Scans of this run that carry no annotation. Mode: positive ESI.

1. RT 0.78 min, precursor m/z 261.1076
106.0182 = 1, 116.0276 = 2, 130.0539 = 1, 132.1037 = 2, 182.0899 = 2, 182.8499 = 1, 182.9776 = 2, 184.0748 = 2, 184.1311 = 2, 189.0832 = 2, 195.0534 = 2, 196.0673 = 2, 196.1456 = 2, 196.2000 = 1, 197.1305 = 10, 197.9441 = 1, 198.1002 = 2, 198.1407 = 2, 202.0441 = 2, 224.1248 = 1, 225.1236 = 2, 227.0560 = 1, 227.1148 = 1, 231.0182 = 1, 241.0374 = 1, 242.1133 = 1, 242.1528 = 4, 243.0729 = 3, 243.1319 = 27, 243.7567 = 1, 244.1394 = 5, 245.0465 = 2, 245.1167 = 1, 245.1389 = 2, 259.1032 = 2, 261.1083 = 100

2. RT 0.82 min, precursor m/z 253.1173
97.0632 = 8, 105.0339 = 5, 113.0560 = 4, 139.0130 = 3, 139.0462 = 18, 139.1083 = 3, 146.1901 = 1, 148.0678 = 4, 163.0620 = 3, 171.1061 = 3, 177.0705 = 3, 188.1084 = 4, 199.0883 = 3, 210.0439 = 2, 224.9999 = 3, 228.0394 = 3, 230.9958 = 2, 235.0362 = 4, 235.1033 = 10, 236.0553 = 4, 236.0813 = 7, 236.1021 = 4, 237.2168 = 4, 242.9703 = 3, 243.0201 = 4, 243.8122 = 3, 253.1184 = 100

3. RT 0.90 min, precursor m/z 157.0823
112.0408 = 8, 139.0731 = 8, 140.0369 = 3, 141.0629 = 11, 157.0843 = 100

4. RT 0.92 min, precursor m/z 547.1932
233.0278 = 2, 233.0484 = 4, 233.0741 = 16, 234.0823 = 4, 336.9899 = 3, 337.1026 = 100, 338.0557 = 3, 338.1077 = 16

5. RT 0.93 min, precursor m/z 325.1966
105.9775 = 6, 157.0807 = 3, 164.0449 = 8, 177.1504 = 13, 178.9975 = 6, 181.0558 = 12, 183.0854 = 6, 197.0828 = 6, 209.1899 = 6, 215.0098 = 5, 226.0700 = 7, 229.1617 = 2, 236.9545 = 9, 237.0223 = 10, 266.1085 = 11, 281.1326 = 6, 283.8987 = 2, 285.0712 = 5, 286.2698 = 5, 287.1083 = 6, 297.1952 = 7, 299.0750 = 6, 306.0548 = 12, 313.1050 = 2, 323.1522 = 7, 325.1956 = 100

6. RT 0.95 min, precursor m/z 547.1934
233.0782 = 14, 234.0760 = 3, 336.9936 = 2, 337.1031 = 100, 338.1067 = 26

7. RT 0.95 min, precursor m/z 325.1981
105.0296 = 5, 116.0092 = 7, 145.0969 = 8, 161.0904 = 7, 161.9904 = 6, 162.0144 = 10, 164.0165 = 8, 181.0856 = 16, 182.0633 = 7, 195.0728 = 9, 205.0421 = 5, 212.0664 = 9, 215.1030 = 7, 237.0217 = 7, 262.1095 = 6, 265.2573 = 6, 269.0632 = 7, 269.1378 = 9, 279.0501 = 4, 283.0460 = 8, 303.0216 = 6, 306.1184 = 6, 307.0915 = 10, 308.1243 = 5, 313.0982 = 6, 323.0830 = 9, 325.1983 = 100

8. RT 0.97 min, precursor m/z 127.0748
81.0613 = 2, 99.0019 = 15, 99.0800 = 41, 109.0611 = 10, 109.1047 = 14, 127.0733 = 100

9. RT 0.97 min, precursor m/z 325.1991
105.0375 = 6, 116.0190 = 3, 120.0087 = 7, 151.1493 = 6, 162.0203 = 9, 163.1423 = 5, 164.0049 = 6, 177.9961 = 5, 192.1063 = 6, 200.0863 = 6, 215.0172 = 8, 218.0713 = 6, 223.0992 = 9, 245.0157 = 7, 245.1936 = 4, 267.0542 = 2, 275.1749 = 1, 277.1087 = 5, 279.0413 = 8, 280.0423 = 6, 283.0435 = 4, 283.2400 = 4, 308.1914 = 4, 325.1953 = 100

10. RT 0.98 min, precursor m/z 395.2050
98.9853 = 7, 157.0729 = 10, 159.0447 = 8, 191.0166 = 7, 233.0770 = 9, 233.1294 = 8, 241.0387 = 4, 242.9942 = 8, 259.0803 = 8, 259.1121 = 11, 261.1061 = 100, 262.0957 = 15, 262.1196 = 17, 263.1238 = 8, 267.1292 = 8, 285.0557 = 7, 296.0692 = 6, 337.1799 = 7, 358.1586 = 7, 359.2599 = 11, 377.3261 = 18, 379.1314 = 3

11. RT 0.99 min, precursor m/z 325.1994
122.0379 = 3, 139.0303 = 4, 149.0627 = 7, 162.0240 = 10, 163.0232 = 5, 164.0413 = 3, 167.0559 = 6, 167.1448 = 6, 173.0317 = 5, 181.0394 = 4, 197.0094 = 5, 221.0040 = 2, 229.0469 = 5, 237.0165 = 5, 260.9273 = 4, 264.1132 = 4, 265.2546 = 6, 266.2502 = 5, 269.1251 = 3, 279.0420 = 10, 283.0285 = 4, 283.0692 = 2, 283.2599 = 3, 284.2639 = 4, 296.0622 = 5, 300.7923 = 3, 301.0672 = 1, 307.0343 = 5, 307.2780 = 5, 311.7050 = 5, 323.0781 = 7, 325.1957 = 100

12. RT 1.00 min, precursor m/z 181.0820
97.9906 = 12, 152.0972 = 10, 157.9818 = 14, 159.9662 = 11, 165.0240 = 18, 181.0789 = 100

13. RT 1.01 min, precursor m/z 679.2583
337.0291 = 3, 337.1027 = 57, 338.1077 = 7, 365.1334 = 100, 366.1384 = 19, 367.1432 = 4

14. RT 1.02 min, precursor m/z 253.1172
105.0339 = 18, 113.1008 = 13, 115.0793 = 25, 115.9627 = 19, 131.0051 = 16, 139.1129 = 18, 149.1301 = 27, 175.0353 = 28, 194.0047 = 12, 199.1628 = 19, 210.0337 = 20, 229.0366 = 13, 235.1097 = 100, 236.0918 = 37, 236.1095 = 32, 237.2162 = 16, 238.9894 = 15, 240.1067 = 18, 247.0829 = 13

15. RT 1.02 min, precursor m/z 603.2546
141.1233 = 3, 199.0236 = 4, 207.0374 = 3, 243.1034 = 4, 259.0919 = 3, 261.0926 = 25, 262.1228 = 4, 285.0443 = 2, 289.1445 = 6, 290.1523 = 3, 295.9939 = 3, 309.1071 = 3, 311.1019 = 4, 337.1124 = 8, 338.1062 = 3, 356.1650 = 3, 357.1463 = 3, 361.1273 = 4, 362.9720 = 3, 365.0510 = 4, 365.1371 = 100, 366.1321 = 26, 367.1475 = 4, 390.9219 = 3, 395.0198 = 3, 407.1244 = 3, 408.0627 = 3, 409.0561 = 3, 410.0845 = 3, 489.1321 = 3, 493.0966 = 2, 497.6014 = 4, 549.2852 = 3, 557.9890 = 3, 563.1465 = 3, 601.0889 = 3

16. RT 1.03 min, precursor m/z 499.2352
140.0542 = 5, 159.0609 = 3, 227.0584 = 3, 229.0157 = 4, 233.0689 = 4, 249.0827 = 3, 259.0880 = 5, 261.1075 = 100, 262.0632 = 5, 262.1152 = 13, 263.1141 = 8, 265.0079 = 3, 265.1443 = 4, 268.0383 = 4, 273.0810 = 6, 282.9862 = 3, 285.0517 = 4, 313.0961 = 3, 321.0850 = 3, 323.1117 = 3, 337.0864 = 3, 337.1170 = 3, 339.1096 = 5, 355.1457 = 3, 365.0579 = 6, 365.1275 = 10, 365.7410 = 2, 366.0492 = 5, 366.1404 = 8, 386.1916 = 3, 400.0834 = 3, 437.1157 = 3, 458.7590 = 2, 480.1781 = 3, 495.9820 = 4, 497.1227 = 3

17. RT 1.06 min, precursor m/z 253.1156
120.9569 = 5, 121.0348 = 6, 121.1014 = 4, 127.0493 = 3, 139.1149 = 4, 149.0511 = 2, 149.1319 = 5, 153.1338 = 4, 165.1158 = 5, 166.0830 = 12, 170.9809 = 5, 185.1117 = 6, 203.0216 = 4, 207.1004 = 4, 215.0158 = 4, 217.0929 = 4, 218.0827 = 3, 219.2225 = 3, 225.0570 = 3, 230.1653 = 5, 235.0761 = 9, 235.1107 = 25, 236.0964 = 10, 237.2277 = 2, 253.1189 = 100

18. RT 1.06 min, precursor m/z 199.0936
99.0765 = 9, 101.0409 = 7, 105.0335 = 12, 110.0502 = 7, 123.0880 = 7, 154.0898 = 12, 163.0614 = 10, 176.0049 = 10, 181.0900 = 8, 199.0936 = 100

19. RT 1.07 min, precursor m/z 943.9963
298.9138 = 10, 309.0307 = 7, 348.7274 = 8, 439.1016 = 11, 462.0049 = 6, 569.0212 = 13, 587.0518 = 9, 662.2067 = 5, 666.9561 = 5, 746.9697 = 7, 829.9280 = 14, 899.9929 = 5, 901.9928 = 11, 929.0976 = 4, 943.9894 = 100

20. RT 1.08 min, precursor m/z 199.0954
105.0400 = 7, 147.0317 = 10, 155.0191 = 7, 181.0907 = 11, 199.0941 = 100

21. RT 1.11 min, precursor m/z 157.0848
97.0211 = 5, 97.0639 = 12, 139.0585 = 9, 140.0697 = 6, 157.0837 = 100

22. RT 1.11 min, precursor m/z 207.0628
180.9930 = 58, 191.0262 = 100

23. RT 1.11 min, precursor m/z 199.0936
123.0561 = 88, 128.9543 = 83, 153.0535 = 100, 181.1446 = 61

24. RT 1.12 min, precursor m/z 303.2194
89.0243 = 49, 89.1063 = 12, 145.0860 = 100, 146.0192 = 5, 180.1069 = 31, 188.1160 = 17, 212.9350 = 19, 213.0517 = 27, 219.1572 = 25, 225.0351 = 29, 225.0800 = 26, 241.1418 = 36, 243.0583 = 18, 255.0559 = 22, 271.0993 = 19, 275.1391 = 17, 285.1548 = 32, 286.2509 = 9, 299.0557 = 17, 301.0933 = 26, 301.1810 = 18

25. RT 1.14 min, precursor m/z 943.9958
282.9520 = 8, 310.1809 = 5, 337.0945 = 19, 338.1063 = 8, 439.0736 = 4, 449.5074 = 2, 453.1478 = 4, 558.1196 = 4, 633.0125 = 9, 635.3195 = 6, 638.9248 = 10, 639.3893 = 3, 646.9898 = 6, 661.8646 = 6, 668.6756 = 7, 677.9347 = 10, 688.6246 = 5, 746.9694 = 4, 768.2166 = 3, 790.0152 = 6, 862.6524 = 8, 934.7283 = 5, 941.7385 = 4, 943.9995 = 100

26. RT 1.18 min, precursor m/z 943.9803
213.1043 = 14, 323.1127 = 9, 366.1334 = 11, 376.9557 = 5, 390.7973 = 7, 470.8340 = 12, 511.1806 = 20, 534.1525 = 10, 557.1102 = 9, 633.2461 = 9, 658.9816 = 5, 686.9408 = 6, 696.1411 = 9, 751.1515 = 9, 825.9315 = 6, 901.9830 = 5, 943.9698 = 100

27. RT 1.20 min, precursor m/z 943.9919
163.0752 = 12, 238.0608 = 7, 365.4485 = 9, 384.8519 = 6, 475.9623 = 5, 509.9163 = 3, 535.1995 = 4, 620.0350 = 6, 943.9899 = 100

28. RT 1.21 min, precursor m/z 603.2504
205.0894 = 5, 233.0741 = 3, 243.0943 = 6, 259.0303 = 6, 259.0641 = 3, 261.1075 = 29, 262.0640 = 2, 262.1232 = 3, 263.1032 = 2, 269.0319 = 3, 289.0919 = 6, 291.2236 = 6, 293.1150 = 4, 298.1505 = 4, 318.9864 = 4, 325.1661 = 5, 332.1244 = 4, 333.0629 = 4, 337.1046 = 4, 348.9894 = 2, 357.2259 = 3, 365.0266 = 3, 365.1294 = 100, 366.1379 = 24, 366.7962 = 3, 367.1013 = 8, 367.1234 = 5, 391.1422 = 3, 397.0337 = 3, 399.1045 = 4, 408.1379 = 3, 409.0411 = 6, 415.1031 = 3, 446.0475 = 2, 467.0193 = 2, 601.3907 = 2

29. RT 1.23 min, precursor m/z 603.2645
121.1059 = 2, 203.0437 = 4, 240.1333 = 3, 242.9357 = 3, 243.1052 = 3, 261.1028 = 25, 262.1167 = 5, 263.1224 = 4, 267.0478 = 2, 277.0898 = 2, 285.1101 = 3, 289.1761 = 3, 290.1744 = 3, 302.9698 = 4, 337.0095 = 2, 337.0677 = 2, 337.1054 = 7, 355.1960 = 3, 365.0390 = 6, 365.0668 = 8, 365.1366 = 100, 366.1378 = 34, 366.3342 = 4, 369.1461 = 2, 385.1189 = 2, 390.0364 = 3, 393.0303 = 3, 395.1820 = 3, 416.0812 = 3, 419.0490 = 2, 423.0942 = 3, 469.0639 = 3, 485.0938 = 3, 501.0509 = 3, 530.1452 = 3, 590.0521 = 3

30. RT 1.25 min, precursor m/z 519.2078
95.9974 = 3, 144.0876 = 5, 147.0585 = 4, 188.0169 = 4, 188.0665 = 100, 189.0448 = 3, 189.0765 = 3, 190.0715 = 4, 205.0190 = 3, 205.0402 = 3, 205.0921 = 45, 206.0889 = 9, 207.0409 = 4, 207.0775 = 5, 207.1138 = 7, 223.1047 = 6, 233.0258 = 3, 233.0750 = 6, 252.9921 = 3, 261.1134 = 6, 270.1034 = 6, 279.1626 = 4, 307.1605 = 4, 337.0558 = 8, 337.1051 = 10, 355.8107 = 5, 357.2076 = 6, 360.8729 = 3, 365.1284 = 8, 366.9955 = 5, 371.0790 = 3, 377.0608 = 4, 399.0973 = 5, 412.2040 = 4, 433.9533 = 3, 453.9523 = 4

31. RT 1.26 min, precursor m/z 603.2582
207.0645 = 3, 216.1251 = 4, 257.1186 = 5, 259.0524 = 5, 261.0463 = 4, 261.0623 = 4, 261.1094 = 31, 261.1497 = 2, 262.0773 = 3, 262.1114 = 8, 263.0449 = 3, 265.1150 = 3, 292.9782 = 3, 296.0409 = 3, 333.0710 = 4, 337.1024 = 5, 339.2216 = 3, 342.0940 = 4, 364.6756 = 5, 365.0155 = 4, 365.1322 = 100, 366.1342 = 14, 373.9172 = 3, 374.1179 = 3, 377.9726 = 3, 389.0577 = 2, 407.0619 = 3, 407.1331 = 2, 408.0567 = 3, 409.0198 = 3, 455.1404 = 3, 459.1328 = 5, 478.0949 = 4, 557.0342 = 2, 565.1423 = 3

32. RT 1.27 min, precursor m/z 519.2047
132.0823 = 3, 159.0711 = 4, 159.0910 = 6, 170.0472 = 3, 188.0707 = 55, 188.8672 = 2, 190.0769 = 2, 191.0869 = 5, 205.0177 = 3, 205.0977 = 100, 206.0354 = 2, 206.0764 = 5, 206.1061 = 4, 207.0919 = 2, 208.8195 = 3, 243.9372 = 2, 261.0476 = 2, 261.1098 = 3, 279.1129 = 4, 281.1631 = 3, 290.1514 = 3, 337.1011 = 13, 365.1350 = 3, 382.0758 = 3, 400.0670 = 4

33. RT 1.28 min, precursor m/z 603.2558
205.1028 = 2, 219.0380 = 4, 235.0563 = 4, 239.0364 = 3, 261.0638 = 2, 261.1083 = 20, 269.0149 = 3, 284.9980 = 3, 289.0938 = 6, 289.1719 = 4, 292.1067 = 3, 314.9762 = 3, 316.9901 = 3, 337.0963 = 6, 365.0291 = 4, 365.0456 = 5, 365.1351 = 100, 366.0801 = 3, 366.1435 = 37, 366.9337 = 2, 367.0080 = 3, 367.1464 = 12, 389.1052 = 4, 390.2544 = 4, 395.8707 = 4, 408.0609 = 3, 409.0233 = 3, 415.1709 = 3, 423.2909 = 3, 437.0863 = 4, 441.0683 = 3, 445.0973 = 4, 466.7707 = 2, 541.0866 = 3, 553.9960 = 3, 581.3115 = 2

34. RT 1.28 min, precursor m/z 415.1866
130.0949 = 9, 146.0559 = 9, 163.0518 = 9, 188.0532 = 14, 188.0729 = 37, 189.0708 = 19, 198.0424 = 6, 205.0979 = 100, 206.0450 = 6, 206.0928 = 7, 211.0800 = 4, 231.1636 = 9, 233.0804 = 38, 242.0738 = 5, 243.1043 = 8, 261.1146 = 9, 262.1165 = 7, 275.0305 = 7, 283.0198 = 7, 285.1336 = 8, 301.1002 = 5, 302.0929 = 3, 307.1166 = 6, 343.0668 = 6, 390.9917 = 3

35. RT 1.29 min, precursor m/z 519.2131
146.0605 = 13, 159.1014 = 11, 160.0863 = 7, 188.0734 = 86, 189.0769 = 25, 205.0980 = 100, 206.0745 = 7, 206.0933 = 12, 207.1134 = 4, 234.0706 = 7, 261.1107 = 5, 267.0150 = 4, 283.0996 = 5, 337.0385 = 5, 337.1016 = 17, 338.1006 = 6, 341.8869 = 3, 349.9918 = 5, 361.1768 = 6, 407.0609 = 3, 417.1462 = 3, 480.4020 = 3, 507.9272 = 3

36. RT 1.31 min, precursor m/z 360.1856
105.0201 = 10, 105.0365 = 12, 118.0893 = 10, 149.0639 = 6, 163.0056 = 2, 163.0761 = 100, 163.1810 = 3, 164.0833 = 6, 183.0941 = 11, 199.0963 = 6, 200.0685 = 16, 203.1287 = 8, 242.1869 = 6, 244.0869 = 6, 267.0224 = 8, 291.1064 = 6, 321.2198 = 8, 342.2125 = 5, 343.1415 = 5, 345.0730 = 7

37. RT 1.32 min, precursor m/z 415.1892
105.0362 = 10, 118.0678 = 11, 134.0161 = 12, 151.0100 = 8, 159.0841 = 11, 186.0817 = 10, 188.0703 = 75, 189.0786 = 15, 189.8311 = 3, 205.0013 = 9, 205.0513 = 12, 205.0691 = 15, 205.0965 = 100, 206.0901 = 7, 207.0320 = 7, 231.1722 = 9, 233.0774 = 22, 234.0955 = 9, 239.1289 = 12, 241.1332 = 6, 283.0339 = 9, 284.1035 = 7, 319.0402 = 6, 337.1739 = 11, 359.1545 = 8, 371.0612 = 6, 377.1512 = 8, 397.2036 = 6

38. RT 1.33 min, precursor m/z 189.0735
118.0627 = 74, 127.0691 = 22, 143.0607 = 29, 144.0418 = 43, 144.0830 = 31, 145.0681 = 19, 145.0912 = 26, 146.0182 = 21, 146.0635 = 100, 153.0476 = 13, 170.0459 = 24, 170.1198 = 22, 173.1799 = 10, 186.0373 = 16, 189.0697 = 51

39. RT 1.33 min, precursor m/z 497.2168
143.1125 = 4, 183.0671 = 4, 205.0944 = 3, 215.0216 = 3, 227.0165 = 3, 233.0708 = 5, 242.8812 = 3, 249.0499 = 2, 261.0606 = 3, 261.1082 = 41, 262.1064 = 8, 271.1101 = 2, 285.0586 = 4, 295.0139 = 3, 329.9358 = 3, 337.0215 = 7, 337.1042 = 100, 337.3346 = 2, 338.1027 = 24, 339.0868 = 5, 339.1066 = 6, 339.2228 = 3, 355.1963 = 2, 357.1342 = 5, 357.8687 = 3, 373.2005 = 2, 467.2806 = 3, 495.1176 = 3, 495.3013 = 3

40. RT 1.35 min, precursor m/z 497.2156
205.0851 = 2, 233.0752 = 2, 234.0750 = 2, 261.1080 = 13, 262.0948 = 3, 267.1624 = 2, 337.0060 = 3, 337.1034 = 100, 337.1659 = 2, 337.2176 = 2, 337.7632 = 3, 338.1089 = 18, 365.1193 = 3

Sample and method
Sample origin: Homo sapiens
Mass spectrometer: maXis
Method: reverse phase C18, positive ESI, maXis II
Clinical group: deceased
Extract: 80% methanol
Material: skin swab
Treatment: decomposition of donor body outdoors
Project: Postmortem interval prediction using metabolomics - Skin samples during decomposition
